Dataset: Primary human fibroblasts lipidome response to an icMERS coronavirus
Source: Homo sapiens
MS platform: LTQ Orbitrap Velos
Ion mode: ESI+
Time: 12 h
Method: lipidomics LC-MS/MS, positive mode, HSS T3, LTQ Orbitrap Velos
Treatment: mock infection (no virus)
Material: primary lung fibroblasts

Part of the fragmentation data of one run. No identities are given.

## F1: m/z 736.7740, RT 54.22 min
368.4059 [100]  369.3965 [97]  183.9805 [20]  376.2588 [12]  185.0392 [8]
186.0177 [7]  350.2390 [7]  718.7072 [6]  551.6425 [5]  387.3118 [4]

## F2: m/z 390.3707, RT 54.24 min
390.3705 [100]  292.3005 [10]  330.9623 [2]  228.7629 [1]  373.3672 [1]
201.0752 [1]

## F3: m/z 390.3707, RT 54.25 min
372.4151 [100]  373.4107 [85]  166.1849 [58]  332.3491 [36]  246.1335 [33]
330.3173 [32]  361.2578 [26]  362.3951 [24]  220.1661 [19]  348.3362 [18]

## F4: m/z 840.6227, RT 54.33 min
184.0735 [100]  655.5656 [75]  341.3060 [11]  95.0852 [5]  203.1799 [5]
119.0858 [4]  657.3823 [4]  121.1015 [4]  267.2690 [4]  133.1012 [3]

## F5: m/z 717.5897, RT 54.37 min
183.9817 [100]  577.5571 [80]  700.6627 [12]  184.9822 [12]  576.6113 [11]
575.5836 [7]  699.7775 [2]

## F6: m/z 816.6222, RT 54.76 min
631.7280 [100]  675.6829 [44]  184.0117 [16]  758.7187 [11]  757.6991 [6]
718.7671 [5]  798.8417 [4]  630.8429 [3]  773.7344 [3]  629.7966 [2]

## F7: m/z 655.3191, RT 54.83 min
281.2276 [100]  638.3754 [88]  637.6964 [63]  340.0152 [47]  636.9697 [19]
371.3671 [12]  341.3762 [9]  315.2731 [8]  595.0009 [8]  203.1983 [7]

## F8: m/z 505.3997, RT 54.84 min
109.1008 [100]  123.1169 [80]  449.3539 [74]  446.2790 [62]  318.0439 [55]
372.2343 [49]  94.9262 [46]  261.0554 [43]  209.2352 [42]  333.1576 [41]

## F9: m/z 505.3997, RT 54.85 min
487.5518 [100]  488.5386 [74]  449.4878 [27]  447.5088 [15]  459.7688 [14]
469.5631 [11]  486.7178 [9]  497.5734 [9]  439.7634 [9]  496.9480 [9]

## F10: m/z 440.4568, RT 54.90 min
422.4971 [100]  423.4207 [53]  384.4025 [46]  354.4140 [36]  328.1684 [12]
383.3399 [10]  404.4620 [8]  382.4480 [7]  412.4144 [6]  153.1697 [6]

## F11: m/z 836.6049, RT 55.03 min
184.0368 [100]  185.0117 [25]  651.6799 [16]  186.0368 [9]  262.0747 [5]
754.7164 [5]  777.7461 [3]  749.7149 [3]

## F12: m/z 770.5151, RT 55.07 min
727.5554 [100]  629.6373 [18]  184.0125 [15]  647.6050 [11]  386.2574 [5]
505.2877 [4]  711.5715 [4]  487.2804 [2]  710.5726 [2]  628.9852 [2]

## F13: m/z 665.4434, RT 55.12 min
609.4783 [100]  647.7395 [94]  648.5751 [74]  183.9835 [38]  647.0897 [36]
630.5490 [32]  607.6879 [16]  553.5809 [15]  608.5934 [15]  605.5880 [9]

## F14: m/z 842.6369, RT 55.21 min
657.7528 [100]  701.6864 [60]  783.6381 [20]  784.7727 [14]  656.8209 [8]
655.8229 [5]  184.1290 [5]  782.5251 [5]  824.7786 [5]

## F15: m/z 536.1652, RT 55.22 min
281.0512 [100]  299.0619 [88]  415.0369 [60]  149.0449 [59]  344.9767 [22]
341.0179 [16]  221.0845 [15]  359.0287 [15]  223.0638 [12]  326.9660 [11]

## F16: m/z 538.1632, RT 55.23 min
417.0350 [100]  283.0484 [96]  281.0511 [93]  149.0448 [91]  301.0589 [91]
299.0616 [74]  282.0515 [44]  300.0622 [38]  346.9738 [29]  151.0415 [25]

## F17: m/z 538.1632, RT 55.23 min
521.2397 [100]  505.2143 [43]  283.0883 [10]  520.3110 [9]  281.0764 [8]
282.1095 [4]  504.4261 [4]  301.0981 [4]  299.0144 [3]

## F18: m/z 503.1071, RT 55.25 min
149.0449 [100]  281.0513 [67]  299.0620 [59]  344.9768 [46]  326.9662 [23]
221.0846 [20]  147.0658 [17]  167.0555 [17]  341.0180 [11]  359.0289 [10]

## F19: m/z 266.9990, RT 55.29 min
249.2720 [100]  169.0793 [74]  191.1986 [15]  151.1788 [14]  165.1960 [11]
211.2037 [11]  203.1917 [11]  109.0558 [10]  193.1675 [8]  257.0313 [6]

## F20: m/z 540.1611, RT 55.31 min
283.0485 [100]  301.0592 [92]  149.0450 [78]  151.0416 [58]  285.0457 [38]
303.0565 [37]  302.0593 [32]  284.0495 [32]  419.0328 [31]  346.9737 [30]

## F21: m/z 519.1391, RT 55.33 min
281.0511 [100]  299.0617 [89]  149.0448 [76]  344.9767 [34]  415.0373 [28]
326.9658 [16]  341.0175 [15]  359.0287 [14]  147.0657 [14]  221.0841 [14]

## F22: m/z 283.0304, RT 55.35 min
223.2271 [100]  269.1905 [90]  177.1783 [63]  267.0238 [61]  266.3354 [45]
225.0930 [37]  157.1299 [35]  125.0411 [32]  222.1288 [28]  226.2839 [28]

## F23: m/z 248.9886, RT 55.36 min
132.0444 [100]  239.0840 [39]  231.2647 [34]  118.1069 [19]  240.0144 [11]
123.1102 [8]  221.2669 [7]  177.0038 [6]  148.9938 [6]  207.0775 [5]

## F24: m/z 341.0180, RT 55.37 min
324.9898 [100]  326.0475 [38]  323.3676 [8]  326.9380 [5]  81.0989 [5]
285.3139 [4]  109.0432 [3]  281.2313 [3]

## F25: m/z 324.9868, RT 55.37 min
324.9867 [100]  309.9639 [1]

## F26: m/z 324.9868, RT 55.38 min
307.2874 [100]  265.1387 [42]  221.1492 [22]  279.1412 [19]  197.0659 [13]
308.2884 [12]  268.1973 [11]  267.2330 [10]  167.7905 [8]  249.2140 [8]

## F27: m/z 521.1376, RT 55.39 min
264.2685 [100]  265.2720 [19]  282.2791 [18]  252.2688 [12]  149.0448 [5]
502.4964 [5]  283.0475 [4]  301.0599 [4]  281.0512 [4]  283.2831 [4]

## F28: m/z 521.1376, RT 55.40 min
505.0915 [100]  264.2498 [32]  502.5312 [31]  283.0511 [23]  280.9978 [16]
503.5699 [16]  282.0852 [11]  301.0172 [10]  265.2414 [7]  299.0654 [7]

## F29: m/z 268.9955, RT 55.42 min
251.1433 [100]  241.2987 [47]  152.1811 [35]  171.1716 [32]  149.1094 [31]
139.1725 [30]  123.0559 [25]  155.1638 [25]  223.2357 [17]  213.2240 [16]

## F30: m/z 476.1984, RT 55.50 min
221.0845 [100]  225.0432 [75]  149.0450 [72]  281.0513 [48]  295.1032 [48]
299.0620 [42]  239.0951 [37]  369.1220 [24]  207.0325 [17]  147.0658 [14]

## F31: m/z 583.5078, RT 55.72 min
527.4351 [100]  279.2661 [59]  565.5867 [33]  269.1965 [13]  285.2257 [9]
471.4153 [8]  203.1605 [6]  267.2325 [5]  255.2791 [4]  277.2329 [4]

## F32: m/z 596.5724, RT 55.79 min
538.5268 [100]  520.5817 [28]  578.5527 [27]  579.5399 [17]  283.2783 [7]
269.3160 [4]  561.6374 [4]  401.4615 [3]  236.2353 [3]  299.0176 [3]

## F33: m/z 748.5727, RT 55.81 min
184.0224 [100]  364.3023 [26]  185.0238 [24]  704.6012 [15]  705.5885 [14]
385.3221 [10]  624.7159 [9]  186.0676 [7]  730.7362 [7]  606.7101 [2]

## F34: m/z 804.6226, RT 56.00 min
746.6824 [100]  619.6613 [74]  745.5577 [65]  605.6498 [50]  183.9872 [20]
621.6929 [12]  663.7223 [7]  786.7729 [5]  761.6906 [2]

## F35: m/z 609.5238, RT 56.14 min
255.2321 [100]  609.5189 [90]  95.0853 [89]  279.2683 [84]  309.2788 [80]
109.1011 [51]  281.2475 [51]  121.1011 [49]  93.0696 [48]  283.2631 [44]

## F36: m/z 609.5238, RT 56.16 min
279.2650 [100]  591.6002 [95]  305.3676 [77]  355.1310 [51]  285.2325 [27]
255.2419 [20]  283.2808 [19]  287.3396 [19]  269.3192 [18]  309.2948 [18]

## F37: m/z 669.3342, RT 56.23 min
295.2840 [100]  652.4267 [79]  340.0494 [34]  651.8098 [34]  277.2861 [12]
650.7590 [5]  649.9313 [3]

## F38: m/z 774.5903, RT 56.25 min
184.0127 [100]  185.0059 [22]  730.6002 [19]  731.5964 [13]  390.2841 [8]
650.6107 [7]  186.0178 [6]  632.6028 [4]  649.6411 [3]  633.5831 [3]

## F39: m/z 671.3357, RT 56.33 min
654.4027 [100]  295.3429 [55]  297.3147 [35]  296.3026 [22]  653.7418 [22]
342.0727 [15]  341.2210 [8]  277.3044 [7]  652.5170 [7]  278.3051 [7]

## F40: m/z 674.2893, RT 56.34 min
364.2769 [100]  656.6926 [82]  657.6613 [24]  311.3573 [17]  655.7855 [14]
392.4358 [10]  616.4988 [7]  336.3843 [7]  639.7935 [7]  628.6033 [5]

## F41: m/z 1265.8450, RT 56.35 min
958.9837 [100]  956.8801 [41]  974.9827 [39]  1248.1368 [31]  795.0645 [24]
1206.0670 [23]  1172.6815 [20]  958.0532 [19]  633.1253 [19]  1099.2882 [16]

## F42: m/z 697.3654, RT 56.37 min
599.5633 [100]  577.7187 [22]  573.6696 [16]  679.7938 [16]  680.5787 [13]
678.9250 [10]  572.6648 [9]  654.7030 [8]  441.2660 [6]  311.2675 [6]

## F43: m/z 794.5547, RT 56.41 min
184.0734 [100]  653.5472 [23]  264.2686 [19]  185.0770 [14]  611.5007 [9]
146.9818 [6]  735.4942 [4]  186.0777 [4]  589.5196 [3]  124.9997 [3]

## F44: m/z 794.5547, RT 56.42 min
653.6172 [100]  735.5407 [35]  183.9820 [34]  652.6604 [23]  614.6957 [18]
264.2464 [12]  611.5821 [8]  632.7069 [5]  184.9751 [4]  651.6973 [4]

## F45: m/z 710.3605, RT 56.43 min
585.5583 [100]  586.5927 [97]  692.7452 [41]  691.7326 [22]  184.0153 [16]
693.6932 [16]  665.6258 [15]  530.5724 [13]  667.6858 [12]  355.4161 [11]

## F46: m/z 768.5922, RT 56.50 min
184.0187 [100]  627.6253 [69]  709.5938 [12]  585.6636 [3]

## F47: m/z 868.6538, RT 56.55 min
683.7181 [100]  810.7712 [80]  808.5872 [15]  183.9450 [10]  809.5371 [10]
682.7864 [6]  850.9338 [6]  309.3339 [5]  727.7372 [4]  490.3406 [4]

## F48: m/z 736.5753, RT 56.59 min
184.0735 [100]  185.0769 [25]  186.0777 [10]  736.5768 [4]

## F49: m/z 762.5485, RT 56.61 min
183.9817 [100]  378.2796 [54]  184.9745 [24]  385.2818 [23]  744.5735 [8]
185.9564 [6]

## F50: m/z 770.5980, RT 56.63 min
184.0171 [100]  184.9967 [22]  710.6418 [10]  711.6025 [6]  186.0000 [4]
586.6265 [2]

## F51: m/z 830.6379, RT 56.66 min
184.0734 [100]  647.5015 [48]  146.9818 [23]  625.5200 [10]  771.4886 [6]
367.1937 [4]  124.9998 [3]

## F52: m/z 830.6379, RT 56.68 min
771.6371 [100]  647.6062 [19]  645.7231 [12]  184.0561 [9]  787.7853 [6]
772.7901 [5]  689.7872 [4]  770.7378 [4]

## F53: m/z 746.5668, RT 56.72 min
184.0151 [100]  605.6303 [98]  604.6971 [21]  603.6530 [9]  184.9165 [3]

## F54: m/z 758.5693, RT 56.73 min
184.0251 [100]  698.6091 [53]  699.6036 [23]  574.6692 [6]  697.7145 [5]
575.6270 [3]  633.6497 [3]  617.6777 [3]

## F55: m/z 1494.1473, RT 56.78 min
760.6500 [100]  734.6213 [91]  774.6483 [14]  748.6475 [14]  1435.0997 [6]
943.6583 [6]  917.6624 [6]

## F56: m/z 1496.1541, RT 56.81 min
184.0735 [100]  185.0770 [14]  124.9999 [12]  98.9840 [5]  186.0778 [4]

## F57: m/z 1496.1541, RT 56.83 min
761.7335 [100]  735.7046 [95]  734.6782 [59]  760.7227 [58]  762.7185 [52]
736.7076 [42]  775.7322 [13]  749.7300 [13]  748.7057 [10]  1437.2186 [9]

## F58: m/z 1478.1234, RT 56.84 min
718.6999 [100]  719.6890 [86]  760.6882 [60]  761.7366 [59]  775.7333 [15]
774.8218 [14]  744.7312 [12]  733.7505 [11]  1420.1947 [9]  944.8364 [9]

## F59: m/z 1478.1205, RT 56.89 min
718.6678 [100]  760.6414 [69]  774.6831 [14]  732.7080 [10]  744.7440 [10]
943.6968 [9]  718.0482 [9]  734.6602 [7]  1419.2380 [6]  901.6101 [3]

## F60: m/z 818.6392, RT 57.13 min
760.7255 [100]  184.0420 [63]  759.6836 [27]  677.7003 [23]  633.7001 [21]
758.7227 [5]  552.5172 [3]  775.6556 [3]
